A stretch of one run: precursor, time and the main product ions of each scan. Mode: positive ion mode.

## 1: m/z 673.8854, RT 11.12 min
200.950 302
226.953 453
242.917 239
265.961 680
310.111 252
333.947 302
336.922 995
350.992 222
362.924 407
401.936 999
402.954 269
404.903 579
430.908 495
451.183 214
469.916 554
470.920 235
472.897 508
538.913 252
582.875 206
602.600 222
648.459 218
671.068 222

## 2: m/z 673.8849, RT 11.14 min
106.950 124
158.965 250
197.973 126
200.951 304
216.929 126
226.948 837
265.962 999
268.949 129
283.973 144
336.928 309
362.932 129
378.894 126
401.966 147
407.178 126
442.873 131
468.890 131
500.204 157
500.912 162
514.883 121
555.225 152
557.859 124
642.914 139

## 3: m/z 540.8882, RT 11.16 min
90.977 144
106.952 137
129.988 189
130.988 126
150.909 106
158.964 301
197.975 130
200.949 999
201.969 142
204.044 126
217.924 115
226.951 194
228.957 101
251.117 85
265.960 279
266.964 56
268.929 106
299.279 117
313.276 92
351.175 108
413.273 112
441.225 83

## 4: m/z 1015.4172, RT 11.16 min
158.969 309
226.952 999
265.970 197
294.934 184
430.919 214
432.918 184
498.895 470
540.899 391
608.874 339
673.881 230
676.846 223
676.863 220
676.875 260
678.887 204
744.841 339
811.451 250
812.470 214
879.456 266
880.452 371
880.461 279
903.428 276
947.431 233

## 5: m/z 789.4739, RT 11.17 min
158.963 540
226.950 999
247.206 190
267.964 204
310.910 207
311.044 221
311.932 200
336.925 425
341.057 190
362.922 459
384.980 204
430.913 738
446.902 408
447.912 428
498.899 251
515.895 248
561.277 211
563.465 567
579.260 343
634.865 200
687.585 194
789.476 320

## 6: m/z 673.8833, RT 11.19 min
129.987 159
136.107 159
153.981 199
158.961 542
197.971 235
200.952 843
226.951 668
263.121 199
265.963 999
296.942 155
301.207 155
333.938 162
336.928 794
362.920 208
371.258 542
375.318 169
375.939 169
389.888 199
401.940 222
404.911 159
488.900 162
664.758 172

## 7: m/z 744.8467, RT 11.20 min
106.952 165
158.965 476
226.947 999
265.961 230
278.971 209
333.947 139
336.926 392
362.922 617
401.938 366
404.916 410
406.915 160
430.906 154
449.039 136
469.938 220
470.937 254
472.902 426
473.902 146
498.907 275
610.826 175
634.879 154
650.848 173
719.877 146

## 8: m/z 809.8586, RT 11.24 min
151.132 176
158.966 442
200.949 285
226.951 999
226.980 191
242.925 266
263.129 206
263.171 224
265.961 345
313.288 188
336.932 360
336.979 173
362.928 390
375.957 170
401.946 285
404.922 306
430.918 276
469.943 236
481.350 245
601.197 182
636.880 176
671.093 239

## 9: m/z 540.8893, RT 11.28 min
90.981 122
129.984 225
130.990 111
135.004 102
147.008 120
158.963 334
171.060 92
197.975 133
200.951 999
201.954 116
216.911 94
226.947 137
235.095 142
243.937 118
250.103 113
268.961 135
275.122 92
305.004 120
333.215 120
349.157 94
351.127 100
457.041 100

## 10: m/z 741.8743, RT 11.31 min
200.950 533
226.950 999
242.930 248
265.961 318
294.943 186
333.946 140
336.927 533
362.923 391
375.966 150
381.042 158
381.291 135
401.932 298
404.920 427
405.056 137
430.909 202
432.925 186
469.934 150
503.039 163
503.941 155
505.850 135
652.903 140
733.924 158

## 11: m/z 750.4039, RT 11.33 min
158.961 83
216.914 81
218.918 86
226.948 234
243.949 88
251.206 80
270.986 84
307.959 92
325.123 80
336.931 96
339.199 88
362.929 140
394.294 84
430.911 91
434.890 84
498.923 89
598.845 105
709.238 80
709.379 999
710.387 441
711.383 432
712.380 150

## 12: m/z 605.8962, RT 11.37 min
129.985 248
158.963 269
175.036 158
197.975 156
200.953 999
221.111 113
226.948 432
230.945 135
245.073 170
265.964 519
267.964 113
305.171 116
336.931 139
362.922 102
430.910 125
436.887 113
471.175 125
542.310 118
586.465 109
603.417 120
603.487 104
603.525 113

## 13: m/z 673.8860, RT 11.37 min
107.963 147
150.128 179
158.961 136
198.973 136
200.951 807
226.949 999
227.958 147
242.917 158
265.963 839
266.969 134
276.944 152
294.931 166
307.965 134
336.936 299
401.932 152
420.207 158
446.268 150
498.913 142
505.156 152
515.925 166
547.336 150
671.790 160

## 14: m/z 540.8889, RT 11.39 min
129.991 228
158.963 366
197.979 184
198.954 97
200.952 999
201.956 126
226.952 811
243.942 141
263.151 81
265.965 153
270.979 87
279.178 122
282.326 97
294.937 81
336.931 108
342.186 79
367.281 79
404.916 122
423.175 83
487.239 72
538.531 97
539.326 141

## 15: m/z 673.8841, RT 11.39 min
123.042 146
128.962 185
129.988 155
158.917 179
158.963 155
197.978 168
200.949 696
226.954 662
265.962 999
266.012 168
300.858 157
311.911 135
336.922 384
337.936 144
352.886 135
404.915 155
431.932 152
434.915 166
441.920 144
472.908 160
606.604 138
671.623 166

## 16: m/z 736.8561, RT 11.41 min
158.964 384
171.122 135
203.062 126
226.951 999
227.960 193
362.924 750
363.922 126
365.924 111
404.928 139
430.911 431
431.923 141
432.896 118
474.929 120
498.901 171
500.903 116
566.908 210
634.869 133
639.254 122
650.936 120
702.871 156
705.854 120
735.223 109

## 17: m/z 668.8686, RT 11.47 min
90.983 130
158.962 364
158.992 126
226.951 985
227.957 139
242.913 126
243.931 121
294.936 220
327.910 119
362.925 575
363.928 213
394.298 121
430.917 999
447.897 108
463.201 110
464.894 117
465.217 119
498.902 352
502.886 139
566.880 438
568.940 112
634.875 236

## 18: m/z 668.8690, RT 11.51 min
90.977 143
158.965 267
159.967 127
226.952 999
226.989 102
227.960 122
294.938 197
295.939 122
362.932 485
363.926 156
364.934 131
393.304 129
430.914 652
465.226 154
498.903 265
502.881 140
526.847 109
532.885 125
566.891 809
634.887 279
645.748 116
666.768 125

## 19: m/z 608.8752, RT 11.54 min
135.002 147
174.936 141
200.951 999
226.951 372
242.928 296
265.964 296
268.961 198
270.000 164
270.969 195
294.933 158
336.930 745
352.882 169
362.930 392
401.937 234
404.914 522
407.150 144
430.923 192
447.893 144
472.904 147
508.930 203
511.907 161
586.746 161

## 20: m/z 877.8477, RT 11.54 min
138.074 166
150.128 194
226.952 999
227.950 230
265.968 166
294.950 218
310.135 160
331.028 185
336.928 381
362.924 409
364.939 272
401.940 360
404.910 251
405.918 200
430.913 424
469.931 321
469.989 197
472.901 681
540.889 324
566.880 160
605.915 260
634.940 209

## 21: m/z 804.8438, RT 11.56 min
158.963 152
226.951 999
227.951 117
243.931 78
289.148 74
294.939 102
305.216 77
362.930 265
404.932 84
430.916 312
433.935 74
447.261 98
447.333 86
498.899 103
566.872 185
566.904 111
634.881 163
702.868 98
716.431 93
770.845 106
771.872 72
802.526 75

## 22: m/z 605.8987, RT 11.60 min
129.985 141
158.964 353
197.976 155
200.952 725
201.955 171
226.824 174
226.951 999
228.954 195
235.135 133
237.110 130
265.963 491
266.006 144
268.956 144
289.209 128
295.949 166
336.925 250
361.166 166
451.891 157
489.050 185
584.045 149
603.559 130
604.312 141

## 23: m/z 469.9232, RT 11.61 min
129.987 999
130.999 130
158.964 191
159.972 148
174.947 174
179.064 136
197.977 443
199.024 188
200.952 263
222.980 96
226.950 98
230.063 104
243.944 127
265.959 153
334.029 127
372.978 96
411.164 107
426.243 110
437.413 145
468.054 104
468.273 104
468.329 116

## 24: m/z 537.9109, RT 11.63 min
129.987 350
156.095 129
158.964 241
197.976 296
198.954 212
198.982 121
200.952 999
209.119 276
218.918 141
226.954 178
265.961 181
283.286 241
284.292 118
298.915 166
334.131 155
430.927 103
435.879 112
478.349 106
498.292 135
498.581 106
535.327 129
536.333 135

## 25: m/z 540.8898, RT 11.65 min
90.980 91
129.988 195
130.987 150
158.966 109
176.976 86
197.972 125
200.950 999
201.003 84
211.059 84
226.948 388
227.949 91
228.959 125
242.922 86
243.089 100
243.928 102
251.060 95
266.978 114
268.957 95
311.931 143
362.926 93
367.158 109
397.191 89

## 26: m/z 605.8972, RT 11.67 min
107.965 113
129.989 105
158.962 267
159.959 86
200.950 999
201.951 96
205.117 117
226.952 539
243.940 80
249.174 78
265.965 562
266.963 84
294.941 80
333.101 96
340.361 123
362.929 105
497.526 94
499.285 140
506.842 84
531.367 123
570.862 107
603.468 119

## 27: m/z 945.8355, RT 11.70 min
226.953 999
226.997 161
242.927 172
265.960 150
362.932 156
364.923 150
404.913 150
430.914 274
469.929 234
472.905 191
498.902 379
537.915 218
540.894 175
582.895 148
605.881 140
608.874 422
692.828 153
706.752 129
744.886 175
804.849 180
833.757 172
838.848 244

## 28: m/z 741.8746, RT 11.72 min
130.969 186
158.961 141
200.949 558
226.951 999
242.927 144
265.964 723
266.957 154
333.943 298
336.924 414
362.925 396
379.226 170
381.301 167
401.936 173
404.912 587
443.933 242
469.962 138
498.900 183
538.886 138
574.855 154
597.306 135
605.471 144
739.622 144

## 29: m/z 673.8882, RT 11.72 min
129.987 165
158.965 171
200.949 712
226.949 999
265.962 592
266.967 211
268.938 159
274.993 188
306.894 145
336.931 433
348.153 168
362.921 302
375.941 162
401.932 168
430.931 151
432.912 176
439.254 245
447.909 176
508.938 145
528.926 151
653.415 151
670.574 208

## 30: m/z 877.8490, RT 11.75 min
129.987 183
158.964 238
226.951 999
227.948 176
354.966 224
362.922 503
378.899 196
401.926 348
404.916 286
430.915 427
469.921 434
472.899 369
473.341 207
498.899 190
540.877 286
556.846 190
566.886 200
567.890 224
568.915 196
608.903 183
787.854 251
867.835 179

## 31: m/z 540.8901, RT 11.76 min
129.984 150
132.986 155
135.005 145
158.959 370
161.129 100
196.064 105
197.088 103
197.973 105
198.950 223
200.949 999
203.058 105
226.951 949
239.950 108
243.936 145
265.967 178
266.968 145
362.920 103
363.221 113
408.274 103
475.362 108
538.608 115
539.218 128

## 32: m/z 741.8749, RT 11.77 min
129.990 142
150.128 171
158.959 261
200.949 683
221.976 140
226.950 864
226.991 119
232.909 119
265.961 432
266.966 352
294.934 155
333.936 256
336.930 999
342.877 129
362.930 248
372.059 124
401.939 205
404.913 350
464.953 145
472.912 179
566.909 142
651.859 140

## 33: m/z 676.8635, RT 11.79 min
90.977 218
151.130 176
158.966 299
200.952 371
226.952 563
227.959 169
265.963 163
266.003 218
336.927 999
363.933 283
365.929 172
366.919 195
401.944 332
404.914 664
430.913 482
472.902 582
472.959 221
498.910 179
570.852 169
631.420 199
637.451 195
651.873 238

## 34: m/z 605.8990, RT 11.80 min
158.962 361
197.078 153
197.975 138
198.968 202
200.949 867
211.205 162
216.915 138
226.951 999
227.958 265
228.954 162
265.960 500
270.976 153
273.189 178
294.936 178
310.928 138
336.926 153
368.904 169
402.937 180
439.180 199
443.931 141
503.464 147
543.448 144

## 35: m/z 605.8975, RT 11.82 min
107.966 118
158.822 102
158.964 329
174.953 106
179.001 134
196.068 122
197.970 113
200.952 999
201.964 111
226.952 872
232.061 125
236.977 138
265.964 426
268.933 116
282.327 111
336.928 159
337.937 131
362.938 197
369.092 106
378.914 145
435.315 104
529.450 120

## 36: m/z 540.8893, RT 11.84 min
106.950 157
129.987 595
130.015 202
132.986 188
133.016 161
134.019 137
135.006 188
158.962 178
174.950 147
200.953 999
226.950 370
227.949 267
228.966 205
237.111 150
242.924 270
265.960 240
299.311 140
333.946 140
383.144 154
406.131 181
443.923 202
538.657 171

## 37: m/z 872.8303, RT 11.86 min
158.961 283
204.141 126
211.821 115
213.103 133
213.129 110
215.080 117
226.952 999
294.937 164
362.926 221
420.889 122
430.917 170
433.915 141
469.027 157
469.924 177
498.907 283
540.902 119
559.858 119
598.874 126
634.873 141
702.870 159
770.863 146
771.850 110

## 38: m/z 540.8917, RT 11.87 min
129.984 177
158.964 128
160.960 128
175.951 112
197.973 95
200.950 999
223.095 107
226.948 307
230.933 119
238.949 102
243.922 88
265.963 230
267.979 107
334.993 140
362.928 121
381.217 116
399.209 114
403.188 105
406.957 102
413.224 109
453.130 102
510.866 121

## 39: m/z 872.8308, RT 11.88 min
129.985 186
150.130 148
158.966 241
214.106 148
226.950 999
227.951 113
242.928 113
294.934 113
295.931 153
362.924 610
373.062 128
430.912 434
498.909 178
499.900 141
537.907 133
566.898 171
574.259 115
634.893 118
685.406 166
703.891 123
770.846 161
771.844 181

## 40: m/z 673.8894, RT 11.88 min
90.982 163
129.989 295
158.964 430
200.950 944
226.949 999
227.958 135
242.926 144
243.934 174
265.963 262
327.142 155
336.926 552
336.963 127
362.932 262
379.923 160
393.296 124
404.916 265
430.915 182
434.893 260
437.253 127
437.878 141
447.900 149
498.899 127

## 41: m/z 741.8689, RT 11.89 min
200.946 287
226.950 999
264.084 177
265.960 633
266.962 197
294.932 312
304.979 155
333.958 144
336.927 833
362.927 380
365.322 220
371.154 149
401.931 442
404.910 250
430.918 265
432.915 146
469.920 163
472.890 146
511.964 152
515.884 189
582.865 197
583.899 169

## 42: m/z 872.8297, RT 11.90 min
226.950 999
227.953 99
294.936 131
362.926 287
364.934 95
394.281 95
430.909 216
446.886 105
498.905 349
566.893 174
599.854 101
604.937 99
605.897 113
634.883 131
638.866 117
648.044 103
702.873 125
704.849 115
770.841 107
802.737 99
804.487 99
838.819 107

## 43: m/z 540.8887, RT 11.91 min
129.989 249
158.966 327
200.951 999
226.947 570
227.948 189
242.927 168
243.934 147
265.958 291
266.960 159
268.938 165
270.973 435
282.277 144
295.141 159
336.930 396
336.992 162
360.318 192
378.896 177
384.913 159
430.926 150
446.877 144
446.915 147
471.331 147

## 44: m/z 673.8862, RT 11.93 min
129.987 216
158.964 186
200.952 871
226.951 999
228.954 152
265.961 655
266.978 175
294.940 162
301.217 186
336.928 466
353.091 152
362.934 236
378.893 155
393.299 179
401.942 165
403.943 152
407.274 172
430.910 162
501.375 192
541.333 199
568.774 192
628.487 149

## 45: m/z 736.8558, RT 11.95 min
90.979 95
226.951 999
227.966 82
240.188 95
258.897 75
260.873 89
263.138 85
362.931 246
363.177 95
430.920 378
462.876 96
464.869 69
465.221 71
498.902 254
530.860 96
530.892 76
531.177 71
532.255 86
566.887 146
603.491 75
626.852 75
634.880 131

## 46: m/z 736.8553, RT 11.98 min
158.964 122
226.950 999
265.961 112
270.972 106
294.939 283
362.928 744
394.887 108
401.938 110
430.921 783
430.981 114
431.910 210
431.943 139
447.899 106
464.883 116
498.905 212
532.856 112
566.889 314
634.874 224
660.808 104
665.513 118
702.865 375
703.868 114

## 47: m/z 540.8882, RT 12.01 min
107.969 206
120.056 200
129.984 179
158.962 176
197.970 222
200.953 999
222.112 143
226.948 401
235.086 173
251.120 137
265.957 571
269.186 128
270.971 197
282.278 185
283.284 146
304.972 176
334.953 125
339.162 134
431.926 164
466.336 140
500.434 197
505.317 128

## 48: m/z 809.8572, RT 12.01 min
135.103 296
150.126 593
158.961 310
200.951 147
226.949 999
242.919 168
265.961 498
312.916 139
336.926 270
342.881 150
362.926 246
401.940 333
404.914 301
430.912 312
469.922 197
498.905 205
537.902 142
540.884 134
566.891 170
715.876 150
740.498 139
807.567 168

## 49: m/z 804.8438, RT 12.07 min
90.977 112
226.951 999
227.955 95
228.960 92
243.950 118
265.964 95
294.937 198
362.922 263
421.764 114
430.914 720
431.912 176
447.927 105
459.892 99
469.930 88
498.905 180
526.152 103
566.891 178
634.881 215
666.839 95
702.861 219
769.851 127
770.853 107

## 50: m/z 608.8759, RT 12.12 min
106.960 177
107.967 163
129.063 132
135.002 134
158.965 414
200.952 999
221.973 121
226.955 324
235.129 121
240.058 129
244.983 137
268.938 155
270.980 319
306.996 134
313.086 140
336.928 293
338.247 274
362.929 171
378.911 192
404.908 190
447.903 140
543.331 153

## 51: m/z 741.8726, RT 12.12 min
158.960 286
197.981 156
200.952 212
226.949 477
242.932 147
257.221 159
264.926 147
265.961 999
294.933 147
336.924 277
339.049 168
342.101 200
362.924 333
379.932 162
392.944 162
401.952 156
404.921 221
430.917 339
447.899 180
459.154 174
467.387 183
533.380 150

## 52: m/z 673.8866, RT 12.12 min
129.990 194
158.959 340
200.951 400
226.952 999
227.967 200
242.922 156
264.932 150
265.961 459
266.971 147
284.272 153
310.952 156
318.234 187
333.026 175
336.927 353
362.922 187
367.059 178
368.915 147
375.962 153
378.905 165
472.888 203
501.045 150
515.881 147

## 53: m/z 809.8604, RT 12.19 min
147.086 196
150.126 705
200.949 359
226.952 999
265.915 212
265.960 248
294.936 180
333.946 245
362.928 500
401.935 225
401.978 229
404.919 650
430.915 405
446.976 222
469.929 278
469.962 196
472.901 274
540.882 196
566.892 199
577.896 206
580.832 209
634.908 189

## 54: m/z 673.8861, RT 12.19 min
158.964 361
197.974 145
197.998 186
200.950 515
226.950 999
228.951 142
242.926 208
265.960 375
266.967 112
268.942 118
336.922 219
337.055 116
362.929 221
379.901 120
399.274 142
401.957 156
404.912 116
430.925 118
434.907 127
469.920 193
514.860 110
653.381 110

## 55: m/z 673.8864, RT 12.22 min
129.985 132
158.961 349
159.000 135
174.939 137
197.973 140
200.952 790
226.950 999
248.206 123
249.154 123
265.962 781
266.967 206
294.938 392
305.168 129
321.199 135
324.826 169
336.929 418
362.930 315
378.913 126
379.911 238
401.951 243
430.916 123
437.183 126

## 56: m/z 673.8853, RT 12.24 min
129.987 228
158.964 261
200.951 999
221.967 135
222.009 149
226.952 539
227.958 179
265.960 828
305.247 127
329.241 129
336.932 305
362.924 140
363.920 129
379.916 182
381.295 176
393.318 198
403.024 138
404.905 173
405.914 179
408.359 135
417.299 162
557.538 129

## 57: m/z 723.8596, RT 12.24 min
158.966 296
176.979 180
190.888 164
195.107 202
226.953 999
227.961 177
240.086 167
268.967 157
294.926 173
362.920 373
362.968 202
401.932 289
430.915 263
448.895 177
472.934 180
540.898 157
566.886 267
590.550 173
634.867 273
673.876 157
685.424 408
686.443 376

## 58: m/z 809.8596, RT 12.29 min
130.986 125
150.130 363
226.949 999
265.957 418
320.913 195
336.926 279
352.912 173
362.924 195
362.968 179
401.936 288
404.915 436
430.918 295
430.960 170
431.919 134
441.301 145
472.914 213
570.870 173
583.884 132
608.887 136
702.871 127
745.692 127
754.517 125

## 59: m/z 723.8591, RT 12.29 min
158.963 415
226.950 999
243.941 247
265.955 382
266.968 238
269.053 226
294.930 234
336.932 247
362.928 522
364.931 275
380.899 226
427.283 222
447.923 284
448.911 201
451.120 251
472.914 271
474.951 226
500.921 238
625.861 210
634.890 300
655.249 210
686.440 259

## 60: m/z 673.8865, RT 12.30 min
129.988 376
130.994 175
197.972 188
198.962 178
200.952 396
201.013 221
226.952 956
227.954 254
228.956 195
265.962 999
268.944 171
301.217 165
310.913 237
334.203 231
336.928 653
362.931 300
371.173 158
401.935 270
443.937 191
447.911 204
634.176 175
647.431 185

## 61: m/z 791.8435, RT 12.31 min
135.000 130
226.951 999
233.122 135
265.956 169
268.935 159
294.939 151
336.923 182
340.046 132
362.928 283
379.927 164
404.907 122
430.918 706
432.916 143
448.884 127
469.921 159
498.908 214
499.893 177
522.601 130
566.933 148
680.214 143
705.531 156
789.638 174

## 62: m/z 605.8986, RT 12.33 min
106.948 101
129.985 197
158.964 205
197.983 101
200.951 999
221.976 121
226.948 559
242.926 131
265.961 658
295.941 149
298.907 119
313.135 106
336.925 99
364.185 126
366.906 114
375.934 111
378.168 111
401.933 159
434.889 99
447.926 111
512.919 109
517.001 119

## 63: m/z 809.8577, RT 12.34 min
150.129 273
151.129 189
158.964 490
216.275 202
226.950 999
265.957 682
294.929 177
329.241 320
336.927 456
336.988 171
362.923 304
401.937 335
404.908 357
407.044 158
430.909 164
447.147 189
469.928 279
498.901 155
514.899 152
573.863 174
692.838 168
728.836 183

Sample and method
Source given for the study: Scleractinia
Acquired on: maXis
Preparation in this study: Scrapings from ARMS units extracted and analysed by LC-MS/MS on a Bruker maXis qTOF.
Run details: material: ARMS unit scrapings; method: maXis qTOF LC-MS; setting: coral reef with pH gradient, Papua New Guinea
Study: Papua New Guinea pH gradient ARMS
